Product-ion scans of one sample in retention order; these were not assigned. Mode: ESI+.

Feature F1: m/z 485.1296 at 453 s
#ProductMz;RA %
121.0979;63
135.0598;60
173.1129;80
190.0031;80
222.0635;77
223.1277;76
265.0905;59
281.1436;76
288.9213;66
294.1804;70
299.1191;64
306.2159;60
322.8829;71
323.1758;70
336.1754;77
343.1028;60
352.8941;70
357.1582;66
365.1448;84
369.2000;64
373.9006;59
383.1494;61
399.1982;60
400.2326;63
403.1280;60
418.8686;64
441.2622;67
441.3307;64
442.1900;69
443.2918;70
457.0341;61
461.2083;63
466.2696;60
471.2754;63
482.8057;63
483.3468;100

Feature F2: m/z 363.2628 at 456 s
#ProductMz;RA %
151.1061;12
152.8207;13
158.9659;13
173.1339;14
176.1105;13
193.1235;12
196.1189;12
201.0880;14
201.1303;13
207.1033;12
209.1119;20
214.1263;12
220.9943;13
225.1581;13
226.9497;19
231.0878;12
251.1621;13
265.1389;66
265.2233;13
266.1401;21
276.9121;14
279.6906;12
281.0668;12
287.9271;12
295.7866;12
296.1430;13
320.2423;14
324.0818;12
325.2140;100
327.2851;15
331.2751;13
333.2810;13
343.2280;49
347.2582;12
348.9066;13
361.2327;63

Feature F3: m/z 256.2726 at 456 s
#ProductMz;RA %
121.1088;97
123.1142;88
130.1584;78
140.0729;75
142.0771;80
179.0992;81
183.0622;83
183.9140;66
187.1475;61
199.1204;76
201.1190;93
201.1591;75
214.8957;76
223.0847;100
227.1511;80
232.0205;80
233.0583;73
237.0334;88
245.0658;97
248.2159;98

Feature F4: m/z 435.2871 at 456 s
#ProductMz;RA %
106.0698;7
135.0537;6
135.9841;8
141.0141;7
168.0657;9
179.0859;8
205.0237;7
209.1131;100
210.1202;14
218.1210;8
232.1599;7
238.1744;8
249.1481;10
250.1540;9
271.7508;6
277.1440;7
289.1676;9
291.1522;11
292.1617;6
295.1778;7
301.1357;6
325.2057;11
335.1847;7
337.2379;6
347.0691;7
356.1209;6
356.2862;8
365.2551;6
372.2247;9
378.2766;6
389.7603;10
393.1975;8
405.2964;7
409.6788;8
432.1967;6
433.2926;28

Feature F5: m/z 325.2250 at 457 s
#ProductMz;RA %
100.9801;42
143.0940;45
143.9021;58
151.1096;36
163.1642;37
167.1407;56
171.1156;34
173.1284;44
185.1139;43
186.1469;62
192.9491;37
198.1414;48
203.8740;37
204.0218;35
204.1071;39
210.0661;35
216.9482;41
217.1622;44
223.0756;37
229.1979;37
257.7195;36
263.2434;54
269.0184;37
269.1718;42
277.2115;44
278.2098;34
279.2398;51
281.1853;70
286.3084;51
287.2249;40
297.2735;41
314.1746;47
316.0927;39
323.2161;100
323.2502;37

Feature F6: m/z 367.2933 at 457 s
#ProductMz;RA %
105.0679;4
131.0862;5
173.0918;5
173.1319;6
179.1390;5
181.1099;4
193.1205;5
205.0178;5
208.2099;6
211.1259;4
214.8810;5
217.1564;5
221.0976;5
232.7908;4
256.2808;6
257.2597;5
265.1369;12
266.1409;4
287.8661;6
299.2186;5
310.0404;7
320.1458;5
320.2384;5
325.2134;100
326.2135;35
327.2271;15
328.2330;4
339.0269;4
343.2228;32
343.3457;10
344.2359;7
345.2267;5
365.1368;4
365.1924;70
365.2622;37
365.7036;4

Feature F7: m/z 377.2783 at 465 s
#ProductMz;RA %
105.0705;16
135.1136;15
147.1145;15
149.0955;14
179.0015;14
189.0862;14
201.8855;13
221.1192;12
223.1630;13
230.9921;13
231.0224;14
256.1326;18
256.1804;13
267.0912;13
267.1562;13
270.0000;12
275.9837;12
277.1426;13
281.1882;13
289.1758;15
294.9023;15
303.2854;12
304.8677;15
305.0658;15
309.9826;12
319.9554;15
325.0334;13
327.2291;12
336.1806;14
342.0915;13
357.1824;12
372.8026;12
374.2820;14
375.1829;14
375.2505;100
375.3119;16

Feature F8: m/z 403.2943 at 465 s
#ProductMz;RA %
105.0705;30
109.0296;32
121.1028;33
123.0398;26
166.1270;25
184.1065;34
187.1021;35
202.1146;34
205.0219;37
209.1166;28
270.9130;26
301.1027;32
309.2368;27
325.2199;27
325.9919;26
327.1797;21
350.3407;26
353.0836;30
353.2444;31
366.3262;27
369.2481;28
387.1854;28
394.2852;26
400.3290;20
401.1546;34
401.2654;100

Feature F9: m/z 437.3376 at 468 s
#ProductMz;RA %
109.9601;9
126.8945;9
167.1079;9
169.0997;9
205.1297;9
209.1172;10
216.7966;8
216.9226;9
220.9771;9
223.0467;8
246.1486;8
249.9879;8
278.1262;10
302.1630;11
304.9887;11
305.1764;9
313.1502;8
314.8533;9
325.2058;8
327.2248;9
327.2519;8
333.2142;8
335.1846;9
340.1906;9
343.2216;8
345.1302;8
345.2384;10
357.1413;16
375.2509;8
377.2605;15
379.2730;9
379.9786;12
392.3192;8
410.7681;10
434.3046;11
435.3050;100

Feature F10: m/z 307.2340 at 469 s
#ProductMz;RA %
90.9769;19
93.9928;20
95.0872;23
120.0928;29
122.1470;25
135.1178;19
145.1008;21
146.1093;23
147.1152;21
150.1002;24
159.8996;20
161.0996;23
161.1375;22
163.1056;23
181.1201;43
189.1595;26
193.1266;22
200.0632;27
204.1446;21
204.1787;24
205.0155;20
217.1012;22
223.1029;21
237.1318;22
259.2405;75
260.2455;28
264.1747;29
269.8716;22
276.1647;24
279.1422;27
287.2360;21
299.0060;23
299.8254;22
305.1611;46
305.1993;43
305.2489;100

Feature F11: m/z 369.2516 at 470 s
#ProductMz;RA %
103.0585;6
148.1198;6
162.0507;7
177.0839;6
208.0382;6
211.1524;6
218.9052;6
256.1063;5
262.9697;6
264.1456;5
281.1439;5
299.2021;5
301.1709;4
313.9461;7
325.2063;5
327.2289;38
328.2356;8
329.2428;5
345.2402;10
366.8470;6
367.1874;6
367.2288;13
367.2793;100

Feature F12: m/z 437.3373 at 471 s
#ProductMz;RA %
110.0292;21
135.0558;25
135.1136;22
147.1145;22
161.0547;23
162.9441;19
163.0356;19
191.0807;23
201.1708;25
207.1415;21
209.1139;50
210.1192;23
234.0629;26
234.1939;20
238.9778;20
249.1502;22
256.2695;22
263.1545;19
277.1751;19
281.1215;21
290.2088;19
301.0405;20
307.2276;57
316.1370;21
327.2278;42
345.2307;25
356.1940;21
367.2981;23
371.1599;19
372.0039;20
379.2079;21
401.2702;24
402.6945;19
435.1741;21
435.2102;24
435.3071;100

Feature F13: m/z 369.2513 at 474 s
#ProductMz;RA %
65.9258;6
65.9387;5
135.0464;6
137.0564;5
147.1144;7
156.1404;13
157.0942;7
163.1040;5
173.1240;6
187.0747;6
193.9547;6
203.1029;7
209.0041;6
223.1004;7
230.1791;5
231.0040;6
260.1254;5
267.0877;7
267.1527;5
277.2179;6
282.1497;5
298.7830;5
299.0754;5
302.1961;8
321.1985;5
323.2882;8
325.2115;5
327.2283;57
328.2291;13
329.2332;5
333.1563;7
345.2415;16
353.2516;6
354.2503;7
367.2363;27
367.2816;100

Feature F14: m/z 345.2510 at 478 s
#ProductMz;RA %
114.1201;43
117.0704;52
129.0602;49
142.0753;45
145.0724;65
149.1367;45
152.1186;55
157.0992;53
161.0698;72
185.0147;52
185.0418;47
187.1211;63
202.1484;43
205.1215;48
209.0100;59
229.9860;43
239.1776;45
240.2436;61
245.2257;46
249.1852;99
259.2373;42
263.2340;100
271.0144;48
271.0471;48
277.0921;46
299.3475;78
307.2592;48
319.2331;42
320.1867;57
321.0703;54
322.7913;51
329.2442;43
343.1813;45
343.2349;48

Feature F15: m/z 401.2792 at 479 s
#ProductMz;RA %
52.9957;58
125.1299;41
150.8768;41
200.1474;52
220.1912;45
231.0191;43
234.1510;44
236.1772;39
239.1314;42
243.0274;39
246.7361;48
264.1365;45
273.1149;46
277.2146;46
290.1780;42
301.1300;42
302.9006;50
303.0391;42
303.8294;52
306.0220;45
317.1657;53
327.2431;53
345.6816;54
346.1479;50
355.1278;53
364.1848;48
372.2569;42
377.0367;50
380.6659;39
382.2127;49
384.0355;40
392.1856;39
393.2108;57
399.2088;40
399.2512;100
399.3166;59

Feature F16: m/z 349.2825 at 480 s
#ProductMz;RA %
97.0267;25
121.1005;27
131.0937;43
147.1120;22
149.1364;32
155.1127;34
180.1537;24
182.1003;28
187.0720;27
189.0067;32
192.9086;29
207.1355;31
209.1221;32
217.1568;30
241.1573;31
245.8555;25
283.2050;27
287.0779;34
288.1511;25
289.2195;24
293.2572;26
300.9194;34
305.2324;23
305.2569;23
307.2102;30
308.2854;39
317.2025;24
321.1566;24
330.2522;26
339.1787;24
341.1826;27
346.2267;28
346.2516;53
347.2503;100

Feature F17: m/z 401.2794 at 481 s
#ProductMz;RA %
105.0724;46
161.0949;52
177.0974;38
188.1076;59
193.1324;40
205.2524;48
220.0907;45
251.1314;47
255.0442;40
273.1411;39
277.2144;57
277.2973;46
283.2638;39
301.1436;68
301.1798;46
321.2328;42
324.2584;40
324.8786;43
333.0896;37
333.2389;38
333.9582;39
336.1655;39
346.2551;53
347.2116;39
352.7616;38
369.0883;44
369.1954;41
371.2531;73
384.8547;40
389.1961;37
390.0799;37
399.2490;67
399.3029;100

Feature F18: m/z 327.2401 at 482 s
#ProductMz;RA %
111.0439;49
116.0457;47
129.0806;46
132.0890;46
149.0955;44
169.1026;59
179.1373;47
181.1297;43
187.0586;49
187.1484;41
197.1327;47
201.1284;48
211.1299;72
211.7868;47
212.1547;51
231.0133;46
235.2060;51
239.1716;43
245.1448;48
246.1366;55
253.1509;40
255.1812;43
256.2568;62
257.9990;57
259.1766;59
265.1987;43
278.2296;50
279.2338;43
281.1582;47
285.0789;54
285.2839;44
286.3144;82
305.1492;53
325.1338;44
325.2288;100
325.2714;89

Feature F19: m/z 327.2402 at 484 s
#ProductMz;RA %
115.0486;30
131.0890;28
161.0907;34
164.0608;39
166.1165;35
167.9940;31
172.1173;35
187.0609;37
197.1518;29
202.9042;34
220.0522;34
228.1485;29
233.1440;29
248.8251;31
249.1611;33
253.2549;57
260.1444;38
261.1307;38
261.2175;72
262.9281;43
267.1687;31
277.2216;32
279.2309;100
283.1989;31
284.1854;31
286.3084;69
301.9452;29
302.3430;43
306.6730;41
309.0647;29
309.1417;30
311.2445;38
312.2564;29
324.1370;45
325.2128;61
325.2687;72

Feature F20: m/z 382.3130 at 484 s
#ProductMz;RA %
96.9247;35
106.0722;49
121.1048;42
131.0821;36
168.1178;43
176.0819;45
188.1539;40
195.1174;50
206.8548;43
216.2286;36
221.8625;39
249.1705;39
260.0642;37
264.8676;37
267.2045;37
269.2283;38
277.0354;50
277.2740;46
285.1120;45
287.2361;37
299.7707;55
302.1873;41
303.1705;38
305.1903;40
305.2438;62
313.9782;37
327.2279;41
331.1276;37
333.2347;43
343.2622;36
345.2537;39
360.2344;37
361.2435;37
365.2218;41
379.2773;60
380.2801;100

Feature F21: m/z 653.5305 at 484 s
#ProductMz;RA %
109.1000;3
127.0739;3
134.0606;3
165.0564;3
219.1970;4
222.1293;4
243.9432;4
247.0611;3
259.1985;3
262.9345;3
277.7016;3
283.1699;3
304.1553;3
337.8604;4
344.0627;3
345.2376;4
346.2436;7
347.1813;4
347.2492;12
349.2698;100
350.2745;24
351.2526;7
377.2653;4
421.2188;3
481.2691;4
513.3668;3
537.2501;4
571.3479;3

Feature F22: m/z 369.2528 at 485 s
#ProductMz;RA %
156.0779;3
209.0986;3
234.8544;3
253.2134;3
323.1572;4
323.2700;3
326.9221;3
327.2288;100
328.2287;43
329.2361;6
345.2385;23
346.2400;7
367.2303;5

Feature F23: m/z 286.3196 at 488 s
#ProductMz;RA %
59.0189;40
70.0819;51
109.1000;40
133.1016;50
143.1088;48
147.1166;43
149.1292;41
155.1051;40
165.1603;47
169.1023;37
176.0423;63
179.1050;42
189.1630;100
190.1683;54
193.1655;50
195.1091;46
207.1725;69
209.1277;47
220.9387;49
227.1997;56
228.2327;37
243.2413;45
255.2093;38
269.2997;41
284.2959;52
284.8063;47

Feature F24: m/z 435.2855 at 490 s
#ProductMz;RA %
99.9553;11
155.0283;10
157.1016;8
165.1127;10
173.0088;12
173.0768;10
209.1113;10
235.1324;10
251.1693;11
254.2186;12
269.2056;9
275.1542;12
277.1780;11
289.1990;8
290.1812;10
291.0972;10
291.1566;100
292.1610;31
293.0935;11
303.1592;32
307.1299;11
311.1639;12
335.1809;9
335.2540;10
345.2783;10
347.1778;10
350.8842;9
351.1825;9
354.1159;9
360.2686;8
366.1620;10
375.2503;9
377.2839;11
432.7774;9
433.2857;12
433.3335;9

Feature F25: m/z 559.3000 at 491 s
#ProductMz;RA %
105.0297;5
129.0715;6
138.0660;8
162.1347;5
214.8150;6
226.9452;5
243.1320;15
251.0749;6
267.9145;6
272.1917;5
305.1282;5
319.1281;7
327.1857;5
339.1355;100
340.1394;34
341.1506;14
343.1668;5
349.1402;7
355.1430;7
391.2799;6
403.9651;7
413.1921;19
414.1857;8
415.1967;10
417.2225;5
425.2059;5
425.9414;5
428.2118;57
429.2142;34
430.2255;8
447.2263;6
463.3151;7
493.2259;5
495.3362;5
527.2228;5
556.7974;6

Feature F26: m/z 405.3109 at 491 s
#ProductMz;RA %
61.0091;35
99.0562;37
100.0788;34
127.1144;47
131.0892;31
178.0947;33
217.1164;31
219.0618;31
249.2306;29
254.0507;29
303.1570;28
307.2208;45
327.2410;31
328.7533;26
337.1589;26
345.2396;31
346.2369;30
360.1405;31
360.8848;32
364.2495;34
376.2606;36
379.2231;29
383.7238;34
402.2690;82
403.2824;100

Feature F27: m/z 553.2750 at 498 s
#ProductMz;RA %
103.0465;38
125.1319;38
131.0866;36
140.0685;41
150.1246;34
163.0758;38
170.9236;47
193.0907;35
217.9583;50
226.9505;38
281.0840;42
281.9054;41
292.2251;39
317.1028;41
325.3340;36
357.2717;43
364.7084;38
369.2370;39
383.0762;42
385.7292;42
386.2413;40
401.2651;36
419.1836;41
427.2599;35
433.3401;37
439.2130;47
484.8376;38
489.8322;37
517.2738;46
528.3300;40
528.6181;35
528.9933;42
550.1859;49
551.2366;47
551.3267;100
551.3604;38

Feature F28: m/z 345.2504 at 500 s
#ProductMz;RA %
49.9296;45
91.0529;54
107.0457;56
115.0805;71
119.0832;96
125.0626;100
127.1702;70
141.0215;46
143.0710;50
152.0814;57
154.0411;52
155.1064;54
161.1325;48
169.1228;46
173.1368;51
187.1288;66
189.1599;90
195.1153;51
201.1702;53
229.1714;46
233.1103;51
241.1868;55
246.2233;47
251.2383;47
263.0472;52
267.0839;49
271.0596;55
271.1218;48
280.2272;46
297.2297;46
301.2170;70
305.2437;75
308.2650;50
323.1552;48
324.2149;46
343.2229;62

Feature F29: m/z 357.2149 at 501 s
#ProductMz;RA %
95.0856;35
101.0965;21
102.8810;17
119.0904;21
123.1230;20
125.0898;18
133.0985;35
135.1134;21
137.1306;21
147.0733;17
149.1329;22
150.1297;21
151.1096;25
153.1650;27
157.1764;18
161.1338;20
171.1423;20
175.1550;30
193.1656;20
225.1916;22
233.2322;17
245.2254;73
247.2457;20
263.2345;100
264.2374;41
281.2486;86
288.9201;49
299.2572;27
304.1658;17
309.2831;27
319.2541;18
325.9016;25
341.3061;93
342.2750;17
342.3065;19
354.4118;25

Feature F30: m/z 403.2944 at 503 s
#ProductMz;RA %
171.1318;24
184.9062;35
193.0825;24
249.1234;27
252.8718;25
259.2048;29
266.9053;29
277.9270;24
283.2569;29
303.0353;24
303.1392;31
320.2146;48
327.2247;27
330.2409;29
335.2538;34
361.1300;31
364.2565;25
365.2712;25
369.1339;24
385.2292;30
387.7721;39
388.2782;30
399.6725;29
401.1099;27
401.2649;100

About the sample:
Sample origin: Cyanobacteria
Acquired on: maXis
Preparation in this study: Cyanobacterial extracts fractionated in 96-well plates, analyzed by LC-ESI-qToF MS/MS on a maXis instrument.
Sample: method: LC-ESI-qToF MS/MS, maXis
Dataset: Cyanobacteria
